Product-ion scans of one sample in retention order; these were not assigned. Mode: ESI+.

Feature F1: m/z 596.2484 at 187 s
130.0264[181]; 159.0624[950]; 202.1082[163]; 208.0425[999]; 226.0544[172]; 238.0550[676]; 256.0655[201]; 287.1309[365]; 305.1394[220]; 512.2035[263]

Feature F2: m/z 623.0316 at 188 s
331.9425[97]; 393.9625[154]; 413.9713[118]; 415.9659[129]; 455.9825[184]; 475.9905[150]; 477.9855[306]; 540.0044[899]; 558.0145[259]; 623.0311[999]

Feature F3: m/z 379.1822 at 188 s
69.0384[91]; 84.0148[179]; 86.9979[93]; 130.0258[127]; 143.0656[153]; 161.0784[999]; 162.0815[97]; 171.0559[102]; 215.0932[111]; 233.1045[158]

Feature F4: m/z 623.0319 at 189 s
393.9632[146]; 413.9721[88]; 415.9650[107]; 455.9825[124]; 475.9899[145]; 477.9846[304]; 540.0043[799]; 541.0073[118]; 558.0159[254]; 623.0320[999]

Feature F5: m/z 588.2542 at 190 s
121.0394[104]; 175.0546[132]; 175.0920[103]; 213.1099[119]; 222.0963[127]; 231.1225[325]; 332.1755[999]; 333.1790[267]; 465.2182[754]; 466.2223[196]

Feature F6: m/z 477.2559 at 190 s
105.0429[21]; 130.0257[211]; 330.1969[167]; 331.2018[30]; 348.2083[999]; 349.2112[227]; 350.2149[39]; 460.2306[84]; 461.2294[22]; 477.2554[312]

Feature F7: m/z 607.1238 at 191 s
121.0035[353]; 133.0047[236]; 161.0026[224]; 283.0482[189]; 295.0481[345]; 313.0601[999]; 323.0438[215]; 416.0817[274]; 429.0924[204]; 607.1248[493]

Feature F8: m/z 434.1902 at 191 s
86.0306[133]; 127.0875[278]; 130.0262[168]; 159.0625[999]; 162.0004[315]; 179.0285[199]; 287.1300[168]; 330.1951[245]; 348.2076[853]; 349.2117[215]

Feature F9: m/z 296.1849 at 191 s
80.0196[172]; 81.0404[96]; 105.0429[79]; 109.0385[148]; 131.0629[70]; 133.0771[63]; 218.1374[149]; 236.1485[999]; 237.1343[168]; 296.1844[185]

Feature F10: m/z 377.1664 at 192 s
84.0156[121]; 105.0432[430]; 122.0013[245]; 127.0872[165]; 130.0259[149]; 142.0087[64]; 159.0621[999]; 160.0656[88]; 188.0199[86]; 334.1672[133]

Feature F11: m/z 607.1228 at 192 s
133.0042[131]; 267.0510[134]; 283.0462[154]; 295.0486[176]; 313.0589[999]; 323.0432[196]; 416.0840[203]; 440.0736[172]; 561.1132[137]; 607.1209[167]

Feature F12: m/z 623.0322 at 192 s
331.9442[92]; 393.9637[154]; 413.9705[100]; 415.9671[100]; 455.9826[136]; 475.9893[158]; 477.9853[302]; 540.0038[858]; 558.0150[242]; 623.0316[999]

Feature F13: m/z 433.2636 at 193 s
86.0309[185]; 159.0621[63]; 161.9997[23]; 287.1308[25]; 330.1966[105]; 331.1961[29]; 348.2075[999]; 349.2108[276]; 350.2128[34]; 433.2636[429]

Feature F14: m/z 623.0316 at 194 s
393.9622[205]; 413.9707[129]; 415.9671[97]; 455.9818[158]; 475.9912[179]; 477.9859[314]; 540.0039[889]; 558.0143[303]; 621.1025[591]; 623.0313[999]

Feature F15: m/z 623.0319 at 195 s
329.0548[175]; 393.9644[171]; 413.9699[108]; 455.9825[161]; 475.9896[166]; 477.9861[360]; 540.0034[751]; 558.0146[262]; 621.1031[156]; 623.0309[999]

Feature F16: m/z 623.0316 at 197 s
329.0550[98]; 393.9630[158]; 413.9706[108]; 415.9671[96]; 455.9824[145]; 475.9900[164]; 477.9861[308]; 540.0042[853]; 558.0138[242]; 623.0317[999]

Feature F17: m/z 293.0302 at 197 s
105.0438[117]; 178.1050[138]; 205.1183[75]; 206.1002[999]; 207.1045[111]; 222.1343[100]; 223.1275[112]; 224.1140[210]; 264.1940[172]; 276.1824[126]

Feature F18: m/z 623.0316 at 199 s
393.9634[155]; 413.9722[128]; 415.9672[134]; 455.9828[157]; 475.9887[198]; 477.9845[349]; 540.0037[800]; 541.0042[99]; 558.0161[322]; 623.0310[999]

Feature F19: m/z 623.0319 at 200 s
231.0814[261]; 393.9637[159]; 413.9719[113]; 415.9641[123]; 455.9824[140]; 475.9908[202]; 477.9842[325]; 540.0038[901]; 558.0153[244]; 623.0322[999]

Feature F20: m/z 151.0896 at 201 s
77.0071[112]; 79.0240[409]; 81.0402[159]; 91.0259[999]; 95.0198[177]; 95.0570[162]; 103.0283[85]; 105.0173[119]; 105.0425[573]; 107.0584[300]

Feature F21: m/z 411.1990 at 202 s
105.0430[394]; 207.0508[410]; 225.0642[887]; 226.0658[180]; 243.0757[999]; 261.0876[281]; 262.1271[142]; 327.0626[131]; 342.0889[212]; 350.2270[121]

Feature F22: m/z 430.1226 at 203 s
103.0276[47]; 105.0429[999]; 106.0480[104]; 252.0506[59]; 280.0480[86]; 308.0450[77]; 312.0752[71]; 326.0570[124]; 428.1638[68]; 430.1222[325]

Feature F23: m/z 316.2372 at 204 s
105.0427[308]; 182.1363[82]; 200.1453[84]; 238.2007[98]; 242.1979[81]; 256.2138[999]; 257.2167[119]; 297.0287[150]; 314.2023[169]; 316.2355[117]

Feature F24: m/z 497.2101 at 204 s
109.0381[123]; 121.0399[368]; 147.0939[210]; 149.0362[142]; 175.0562[472]; 203.1249[202]; 213.1102[504]; 231.1223[999]; 232.1249[192]; 346.1570[211]

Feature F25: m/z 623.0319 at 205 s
393.9644[161]; 413.9716[79]; 415.9661[125]; 455.9829[135]; 475.9887[157]; 477.9844[339]; 540.0040[858]; 541.0049[78]; 558.0146[262]; 623.0315[999]

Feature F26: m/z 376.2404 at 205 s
105.0428[320]; 130.9803[87]; 159.0590[75]; 293.2068[74]; 308.1723[87]; 332.2155[121]; 337.1982[89]; 374.2258[83]; 374.2659[77]; 376.2413[999]

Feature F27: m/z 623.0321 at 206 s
331.9439[111]; 393.9643[183]; 413.9697[145]; 415.9662[120]; 455.9823[151]; 475.9894[201]; 477.9868[334]; 540.0029[851]; 558.0140[348]; 623.0315[999]

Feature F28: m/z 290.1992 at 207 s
105.0422[75]; 132.0563[85]; 176.1244[110]; 202.1055[112]; 204.1208[999]; 205.1231[74]; 220.1161[351]; 222.1322[261]; 229.1159[84]; 290.1999[420]

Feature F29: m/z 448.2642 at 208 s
105.0424[34]; 163.0167[21]; 330.1965[123]; 331.1993[31]; 348.2084[67]; 412.2407[31]; 430.2544[403]; 431.2572[148]; 446.2546[19]; 448.2641[999]

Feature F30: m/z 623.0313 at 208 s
393.9641[145]; 413.9687[104]; 415.9661[110]; 455.9824[163]; 475.9907[159]; 477.9862[289]; 540.0041[896]; 541.0076[90]; 558.0143[259]; 623.0312[999]

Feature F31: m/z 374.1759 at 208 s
124.0138[65]; 170.0603[173]; 183.0694[685]; 184.0735[125]; 228.1321[93]; 229.1404[101]; 251.1363[528]; 252.1450[999]; 253.1489[64]; 264.1467[62]

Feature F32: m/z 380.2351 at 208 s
105.0429[999]; 132.0565[166]; 176.0516[127]; 192.0832[742]; 288.1827[493]; 289.1856[151]; 326.0928[155]; 348.2072[177]; 378.2552[148]; 380.2353[396]

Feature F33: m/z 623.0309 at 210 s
393.9639[168]; 413.9702[134]; 415.9656[107]; 455.9825[149]; 475.9888[177]; 477.9850[295]; 540.0035[851]; 541.0032[78]; 558.0143[264]; 623.0309[999]

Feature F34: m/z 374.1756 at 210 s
105.0425[231]; 130.0260[180]; 162.0018[168]; 170.0611[320]; 183.0699[999]; 228.1325[165]; 251.1372[715]; 252.1454[979]; 253.1483[173]; 290.1305[160]

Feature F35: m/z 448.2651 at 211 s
105.0430[32]; 330.1965[72]; 344.2126[18]; 348.2092[153]; 349.2118[38]; 362.2219[39]; 386.1997[27]; 430.2526[113]; 431.2577[38]; 448.2648[999]

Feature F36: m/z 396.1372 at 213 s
148.0178[188]; 158.0025[143]; 176.0145[243]; 252.0508[559]; 280.0479[999]; 281.0516[188]; 308.0442[588]; 326.0556[741]; 327.0595[149]; 396.1364[703]

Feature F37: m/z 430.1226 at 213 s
79.0239[35]; 103.0270[74]; 105.0430[999]; 106.0466[118]; 280.0468[91]; 308.0450[50]; 326.0556[66]; 427.2611[134]; 428.2653[39]; 430.1219[312]

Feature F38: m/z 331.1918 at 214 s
105.0429[359]; 106.0455[93]; 144.0596[169]; 199.1083[150]; 207.1327[64]; 241.1217[121]; 270.2296[151]; 271.2371[80]; 311.1963[81]; 329.2137[999]

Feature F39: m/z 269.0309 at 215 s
179.0293[80]; 195.0259[404]; 207.0264[82]; 213.0375[827]; 214.0409[94]; 223.0227[622]; 224.0264[71]; 225.0377[140]; 251.0191[70]; 269.0309[999]

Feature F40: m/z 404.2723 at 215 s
202.1421[11]; 246.1341[7]; 302.2002[10]; 312.1830[17]; 330.1964[206]; 331.1995[52]; 348.2080[151]; 349.2122[36]; 402.2578[18]; 404.2726[999]

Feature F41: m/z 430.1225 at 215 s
103.0266[88]; 105.0425[999]; 106.0464[189]; 223.0195[68]; 269.0297[234]; 274.2032[94]; 315.0217[96]; 427.2627[163]; 428.2442[143]; 430.1242[263]

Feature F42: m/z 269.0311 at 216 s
179.0297[94]; 195.0257[487]; 207.0262[97]; 213.0374[999]; 214.0407[101]; 223.0226[664]; 224.0259[91]; 225.0378[154]; 251.0191[71]; 269.0309[915]

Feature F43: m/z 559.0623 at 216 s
269.0309[567]; 270.0331[322]; 271.0390[176]; 291.0130[999]; 292.0177[179]; 309.0260[372]; 418.2513[137]; 436.2637[319]; 556.3152[133]; 557.3032[159]

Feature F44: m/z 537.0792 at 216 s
146.0373[87]; 188.0516[166]; 223.0248[22]; 269.0312[999]; 270.0347[163]; 271.0370[22]; 330.1973[73]; 348.2077[394]; 349.2119[86]; 535.2781[119]

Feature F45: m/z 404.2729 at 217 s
105.0424[96]; 120.0571[63]; 134.0719[39]; 269.0298[42]; 300.1867[49]; 330.1997[172]; 331.2013[80]; 348.2082[110]; 402.2563[662]; 404.2717[999]

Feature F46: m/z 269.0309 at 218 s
179.0287[57]; 195.0256[359]; 196.0304[79]; 207.0258[71]; 213.0372[800]; 214.0405[93]; 223.0223[599]; 225.0370[135]; 251.0218[104]; 269.0310[999]

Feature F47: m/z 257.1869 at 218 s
103.0273[56]; 105.0429[999]; 106.0458[31]; 117.0436[32]; 123.0197[30]; 131.0616[43]; 153.1152[67]; 187.1039[569]; 188.1067[71]; 257.1871[890]

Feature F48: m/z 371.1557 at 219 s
105.0435[53]; 109.0741[82]; 114.0113[69]; 127.0873[55]; 136.0159[59]; 142.0092[696]; 159.0625[999]; 160.0656[109]; 170.0062[68]; 282.1359[50]

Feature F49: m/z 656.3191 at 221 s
175.0917[96]; 189.1085[156]; 250.1294[207]; 299.1885[137]; 400.2411[999]; 401.2444[273]; 533.2834[674]; 534.2870[221]; 535.2963[136]; 656.3176[226]

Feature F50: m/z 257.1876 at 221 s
105.0431[999]; 107.0608[74]; 109.0747[55]; 110.9465[66]; 123.0540[58]; 153.1169[170]; 187.1037[243]; 188.1085[91]; 223.0479[71]; 257.1873[907]

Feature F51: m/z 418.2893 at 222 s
246.1335[8]; 302.2009[15]; 312.1847[26]; 330.1969[238]; 331.1995[53]; 332.2046[8]; 348.2083[194]; 349.2123[53]; 416.2729[13]; 418.2892[999]

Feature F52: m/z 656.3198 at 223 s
161.1111[161]; 189.1085[146]; 299.1892[170]; 400.2415[999]; 401.2461[259]; 402.2555[129]; 533.2833[950]; 534.2877[332]; 535.2979[213]; 656.3168[191]

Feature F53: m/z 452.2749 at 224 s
103.0273[5]; 105.0431[186]; 106.0471[17]; 250.1456[6]; 330.1967[28]; 331.2005[6]; 348.2065[17]; 450.3153[8]; 452.2746[999]

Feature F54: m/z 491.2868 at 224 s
117.0447[30]; 144.0579[999]; 145.0613[89]; 330.1954[124]; 331.1973[43]; 348.2081[871]; 349.2106[215]; 359.2084[86]; 489.2990[38]; 491.2865[624]

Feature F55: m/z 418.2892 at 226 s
202.1415[6]; 216.1587[13]; 302.1994[9]; 312.1857[12]; 330.1963[109]; 331.1998[25]; 348.2083[73]; 349.2122[17]; 418.2890[999]

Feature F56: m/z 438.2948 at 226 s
91.0257[11]; 105.0429[152]; 106.0470[21]; 250.1454[5]; 316.2158[16]; 334.2300[19]; 335.2335[5]; 436.3235[6]; 438.2945[999]

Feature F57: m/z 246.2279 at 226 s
70.0343[113]; 88.0466[60]; 95.0303[57]; 102.0638[85]; 105.0429[68]; 106.0602[93]; 137.0365[93]; 139.0256[48]; 228.2175[257]; 246.2282[999]

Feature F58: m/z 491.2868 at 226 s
144.0582[907]; 145.0608[100]; 348.2081[999]; 349.2109[273]; 366.1981[60]; 391.2863[79]; 402.2263[59]; 420.2290[88]; 471.2422[59]; 491.2892[505]

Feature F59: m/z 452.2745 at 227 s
103.0274[5]; 105.0430[159]; 106.0465[13]; 330.1974[8]; 348.2079[25]; 349.2125[5]; 450.3159[10]; 452.2747[999]

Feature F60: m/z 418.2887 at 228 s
302.1986[6]; 312.1867[7]; 330.1959[70]; 331.1986[17]; 348.2080[228]; 349.2112[60]; 350.2152[7]; 416.2729[8]; 418.2888[999]

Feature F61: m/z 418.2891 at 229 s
302.2015[27]; 312.1859[15]; 330.1965[187]; 331.1996[48]; 332.2105[38]; 348.2080[406]; 349.2119[103]; 350.2231[53]; 351.2255[10]; 418.2891[999]

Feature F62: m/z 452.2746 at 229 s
105.0431[204]; 106.0471[12]; 326.1682[9]; 330.1964[9]; 348.2080[26]; 350.2222[7]; 418.2864[8]; 450.2586[12]; 450.3164[148]; 452.2743[999]

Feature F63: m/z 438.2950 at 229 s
103.0265[6]; 105.0429[153]; 106.0474[16]; 316.2158[6]; 334.2284[22]; 436.3356[16]; 438.2945[999]

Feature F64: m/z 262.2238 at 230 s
88.0468[265]; 105.0424[141]; 118.0621[79]; 131.0598[55]; 134.0420[59]; 144.9710[95]; 155.0148[72]; 214.1998[999]; 215.2032[99]; 262.2219[293]

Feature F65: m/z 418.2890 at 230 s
188.1248[6]; 216.1577[7]; 302.2015[8]; 312.1845[6]; 330.1971[61]; 331.2002[15]; 348.2078[103]; 349.2111[27]; 350.2176[5]; 418.2889[999]

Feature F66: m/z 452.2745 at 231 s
79.0238[7]; 103.0268[14]; 105.0429[454]; 106.0460[41]; 330.1967[24]; 331.1971[6]; 332.2128[24]; 348.2052[17]; 350.2219[12]; 452.2740[999]

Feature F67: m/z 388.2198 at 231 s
79.0227[15]; 103.0264[23]; 105.0430[466]; 106.0462[45]; 266.1406[13]; 284.1521[71]; 285.1573[10]; 352.2141[9]; 370.2305[20]; 388.2193[999]

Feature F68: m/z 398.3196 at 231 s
158.0948[73]; 182.1700[197]; 200.1833[521]; 201.1884[82]; 228.1808[155]; 229.1819[51]; 242.1965[87]; 340.2703[52]; 380.3094[66]; 398.3194[999]

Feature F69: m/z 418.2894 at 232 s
130.0988[24]; 314.2010[38]; 330.1971[127]; 331.2019[29]; 332.2126[115]; 333.2165[26]; 348.2080[139]; 349.2116[34]; 350.2238[101]; 418.2891[999]

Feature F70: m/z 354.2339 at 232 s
105.0437[21]; 168.0607[36]; 175.0911[26]; 191.0894[22]; 238.1434[54]; 266.1397[115]; 267.1460[22]; 284.1524[346]; 285.1553[61]; 354.2332[999]

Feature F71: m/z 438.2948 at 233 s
105.0431[446]; 106.0464[37]; 316.2169[26]; 334.2282[23]; 335.2282[14]; 336.2452[17]; 419.2509[12]; 436.2844[12]; 436.3074[15]; 438.2943[999]

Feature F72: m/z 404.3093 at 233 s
188.1244[6]; 216.1563[9]; 288.2199[6]; 316.2167[55]; 317.2203[16]; 318.2314[8]; 334.2282[135]; 335.2325[32]; 336.2421[18]; 404.3091[999]

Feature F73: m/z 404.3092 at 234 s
300.2213[21]; 316.2166[106]; 317.2205[24]; 318.2311[64]; 334.2289[183]; 335.2316[34]; 336.2427[64]; 337.2484[17]; 402.2914[11]; 404.3091[999]

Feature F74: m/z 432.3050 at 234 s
105.0431[115]; 192.0834[33]; 216.1577[55]; 234.1699[109]; 235.1713[30]; 276.1825[27]; 330.1960[47]; 348.2074[31]; 430.2884[49]; 432.3053[999]

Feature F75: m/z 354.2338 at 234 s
105.0431[46]; 168.0609[37]; 238.1434[106]; 239.1463[41]; 266.1417[332]; 267.1449[93]; 280.1568[41]; 284.1528[208]; 352.2186[77]; 354.2331[999]

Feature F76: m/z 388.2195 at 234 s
103.0265[47]; 105.0429[999]; 106.0470[70]; 168.1181[53]; 212.1480[134]; 258.1550[251]; 266.1415[90]; 290.2071[52]; 320.2488[168]; 388.2187[928]

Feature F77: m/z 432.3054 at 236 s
105.0428[60]; 234.1676[17]; 326.2036[24]; 342.1961[29]; 344.2105[57]; 360.2077[33]; 362.2247[31]; 416.3125[16]; 430.2887[546]; 432.3051[999]

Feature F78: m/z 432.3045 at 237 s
105.0431[61]; 262.1661[30]; 326.2003[26]; 328.2137[30]; 342.1977[79]; 344.2115[73]; 360.2104[63]; 362.2238[38]; 430.2895[999]; 432.3048[657]

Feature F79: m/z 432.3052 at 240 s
105.0426[11]; 330.1984[28]; 344.2105[57]; 345.2159[12]; 348.2079[56]; 349.2103[20]; 360.2085[48]; 362.2241[26]; 430.2880[130]; 432.3051[999]

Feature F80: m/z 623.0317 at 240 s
393.9630[179]; 413.9711[104]; 415.9652[104]; 455.9833[173]; 475.9910[145]; 477.9859[303]; 540.0038[803]; 541.0093[98]; 558.0155[255]; 623.0330[999]

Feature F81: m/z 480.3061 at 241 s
105.0432[241]; 106.0480[44]; 156.0046[61]; 290.2012[65]; 344.2206[65]; 376.2394[39]; 477.2583[155]; 478.2903[329]; 478.3496[188]; 480.3076[999]

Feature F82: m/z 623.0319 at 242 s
331.9447[79]; 393.9629[162]; 413.9715[80]; 415.9654[94]; 455.9800[130]; 475.9883[194]; 477.9863[284]; 540.0033[805]; 558.0154[249]; 623.0312[999]

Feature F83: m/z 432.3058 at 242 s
200.1830[168]; 342.1965[18]; 344.2146[70]; 346.2269[21]; 360.2094[68]; 361.2123[19]; 362.2235[53]; 363.2253[17]; 430.2895[665]; 432.3052[999]

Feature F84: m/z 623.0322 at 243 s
331.9440[85]; 393.9640[183]; 413.9710[105]; 415.9648[118]; 455.9828[171]; 475.9888[198]; 477.9850[319]; 540.0038[844]; 558.0147[299]; 623.0327[999]

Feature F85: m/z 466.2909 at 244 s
105.0426[187]; 106.0451[11]; 344.2131[14]; 362.2239[23]; 463.2906[10]; 463.3227[12]; 464.2707[10]; 464.3066[13]; 464.3364[16]; 466.2911[999]

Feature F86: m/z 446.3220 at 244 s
183.0707[92]; 184.0771[78]; 196.0802[32]; 320.2123[243]; 321.2160[144]; 358.2275[86]; 374.2208[31]; 376.2415[71]; 444.3055[246]; 446.3213[999]

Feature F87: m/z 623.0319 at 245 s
331.9453[102]; 393.9639[174]; 413.9714[118]; 415.9682[104]; 455.9817[164]; 475.9899[180]; 477.9858[307]; 540.0035[866]; 558.0145[308]; 623.0320[999]

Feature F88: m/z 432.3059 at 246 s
105.0433[39]; 228.1802[21]; 300.1840[28]; 330.1972[45]; 331.1986[13]; 344.2108[27]; 362.2239[61]; 430.2906[14]; 430.3264[13]; 432.3052[999]

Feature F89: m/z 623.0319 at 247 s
393.9635[206]; 413.9701[103]; 415.9669[141]; 455.9843[156]; 475.9903[184]; 477.9850[324]; 540.0042[876]; 558.0157[297]; 620.3937[126]; 623.0305[999]

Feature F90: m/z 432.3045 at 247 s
105.0425[100]; 228.1794[119]; 234.1685[77]; 330.2021[51]; 344.2100[37]; 362.2254[141]; 379.1795[31]; 430.2887[46]; 430.3166[51]; 432.3054[999]

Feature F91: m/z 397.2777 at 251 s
105.0425[627]; 106.0456[80]; 290.2008[66]; 293.2101[41]; 312.1843[40]; 329.2149[43]; 394.2659[605]; 395.2701[999]; 395.3184[184]; 397.2782[153]

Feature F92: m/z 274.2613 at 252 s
70.0334[22]; 88.0469[60]; 102.0643[36]; 106.0596[75]; 107.0631[8]; 212.2201[14]; 230.2312[36]; 256.2493[185]; 257.2530[26]; 274.2610[999]

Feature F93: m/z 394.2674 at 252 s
105.0429[531]; 106.0469[24]; 212.1858[28]; 272.1880[27]; 275.2005[33]; 290.1959[62]; 325.2359[26]; 392.2435[28]; 392.3076[30]; 394.2665[999]

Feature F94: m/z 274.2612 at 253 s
70.0332[33]; 88.0470[121]; 89.0501[11]; 102.0641[47]; 106.0596[92]; 212.2219[12]; 230.2316[21]; 256.2487[179]; 257.2508[22]; 274.2608[999]

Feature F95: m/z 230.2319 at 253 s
107.0371[31]; 121.0502[34]; 148.0632[30]; 153.0461[39]; 212.2207[336]; 230.2316[999]

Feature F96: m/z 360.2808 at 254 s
118.0420[11]; 132.0568[13]; 188.1227[18]; 216.1571[26]; 266.1990[14]; 272.1886[71]; 273.1917[32]; 290.1996[278]; 291.2028[54]; 360.2809[999]

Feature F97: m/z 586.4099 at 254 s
254.1982[26]; 340.2139[33]; 375.2261[21]; 394.2893[35]; 417.1694[26]; 455.2877[29]; 558.0181[71]; 583.3820[50]; 584.3932[999]; 586.4109[974]

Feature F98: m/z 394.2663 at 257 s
95.0193[35]; 105.0431[599]; 106.0454[66]; 290.2001[76]; 330.2347[34]; 348.2455[39]; 363.2939[30]; 392.2451[31]; 392.3069[150]; 394.2657[999]

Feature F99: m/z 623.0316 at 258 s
393.9626[195]; 415.9672[123]; 455.9842[149]; 475.9905[172]; 477.9846[342]; 540.0038[794]; 558.0139[222]; 620.3937[999]; 621.3989[504]; 623.0319[947]

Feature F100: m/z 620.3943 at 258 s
393.9653[155]; 413.9719[89]; 415.9681[123]; 455.9829[144]; 475.9894[181]; 477.9838[321]; 540.0033[830]; 541.0067[97]; 558.0159[225]; 620.3947[999]

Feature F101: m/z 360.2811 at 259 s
188.1247[26]; 189.1315[20]; 272.1871[41]; 273.1957[10]; 274.2052[46]; 275.2124[10]; 290.1998[439]; 291.2027[96]; 292.2146[59]; 360.2813[999]

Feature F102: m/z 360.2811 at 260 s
188.1248[22]; 189.1268[18]; 244.1918[26]; 272.1877[138]; 273.1911[27]; 274.2026[40]; 290.1995[371]; 291.2026[74]; 292.2155[65]; 360.2803[999]

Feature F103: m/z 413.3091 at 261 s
105.0429[112]; 144.0577[30]; 242.1971[49]; 262.1646[29]; 343.2305[108]; 410.3405[128]; 411.2316[51]; 411.2950[260]; 411.3509[24]; 413.3101[999]

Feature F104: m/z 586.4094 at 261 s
138.0316[8]; 151.0159[6]; 403.1559[15]; 514.3130[8]; 516.3297[24]; 558.0111[13]; 583.3489[10]; 583.4264[7]; 584.3963[90]; 586.4092[999]

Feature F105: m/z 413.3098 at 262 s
105.0431[68]; 291.2314[45]; 333.1630[95]; 351.1750[220]; 352.1791[57]; 369.1868[76]; 370.1882[33]; 411.2227[44]; 411.2888[58]; 413.3109[999]

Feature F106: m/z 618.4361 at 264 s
331.9451[72]; 393.9632[149]; 415.9655[66]; 455.9820[115]; 475.9910[136]; 477.9868[225]; 540.0034[594]; 558.0162[193]; 616.4208[78]; 618.4362[999]

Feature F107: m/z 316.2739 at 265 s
60.0117[111]; 93.0420[112]; 95.0569[212]; 149.1093[93]; 250.2381[264]; 262.2396[402]; 280.2498[999]; 281.2542[133]; 298.2618[619]; 316.2742[299]

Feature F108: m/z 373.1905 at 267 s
140.0829[48]; 214.1645[56]; 215.1642[53]; 286.2050[54]; 290.2029[50]; 297.9856[40]; 302.1985[64]; 303.2066[35]; 304.2232[51]; 373.1891[999]

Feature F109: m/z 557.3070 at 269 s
105.0445[23]; 130.0266[19]; 175.0153[23]; 184.0500[16]; 197.1004[18]; 279.1429[19]; 527.3381[16]; 555.3197[26]; 555.3711[17]; 557.3069[999]

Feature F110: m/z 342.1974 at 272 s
105.0428[309]; 186.1087[84]; 198.1094[619]; 199.1122[90]; 268.1924[48]; 296.1894[999]; 297.1917[192]; 314.1999[236]; 315.2040[43]; 324.1846[162]

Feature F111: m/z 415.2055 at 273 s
91.0257[44]; 104.0356[12]; 107.0589[100]; 117.0436[24]; 119.0603[999]; 120.0640[100]; 129.0309[12]; 133.0405[23]; 135.0567[170]; 136.0599[14]

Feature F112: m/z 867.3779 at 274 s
437.1888[35]; 453.1625[999]; 454.1656[294]; 455.1648[111]; 456.1617[20]

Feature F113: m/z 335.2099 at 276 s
107.0567[76]; 119.0618[79]; 133.0753[109]; 145.0794[57]; 159.0985[68]; 176.1227[78]; 203.0911[65]; 273.2023[55]; 333.1895[75]; 335.2090[999]

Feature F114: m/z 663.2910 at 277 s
98.9581[39]; 154.9889[188]; 229.0337[44]; 247.0476[42]; 337.2639[999]; 338.2693[254]; 350.2016[41]; 578.3086[77]; 579.3110[43]; 622.0341[46]

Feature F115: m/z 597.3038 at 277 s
95.0594[106]; 109.0726[72]; 132.0425[77]; 140.0461[121]; 150.0552[58]; 337.2629[999]; 338.2660[355]; 416.3328[85]; 434.3420[399]; 435.3433[133]

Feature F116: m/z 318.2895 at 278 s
95.0572[66]; 252.2543[185]; 254.2689[131]; 264.2549[274]; 270.2657[340]; 282.2663[999]; 283.2693[151]; 300.2779[469]; 301.2816[97]; 318.2900[186]

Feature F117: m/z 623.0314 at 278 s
318.2906[147]; 393.9630[134]; 413.9708[69]; 415.9673[105]; 455.9828[141]; 475.9900[131]; 477.9850[316]; 540.0031[748]; 558.0153[254]; 623.0330[999]

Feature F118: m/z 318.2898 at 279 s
60.0117[105]; 95.0581[174]; 252.2549[193]; 254.2709[201]; 264.2556[340]; 270.2652[429]; 282.2663[999]; 283.2683[171]; 300.2780[409]; 318.2880[207]

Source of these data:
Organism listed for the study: Several mushrooms species
Mass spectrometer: impact HD
Setting: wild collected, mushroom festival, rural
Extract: methanol
Material: mushroom fruiting body tissue
Title: Mount Pisgah Mushrooms 2019 Samples
Repository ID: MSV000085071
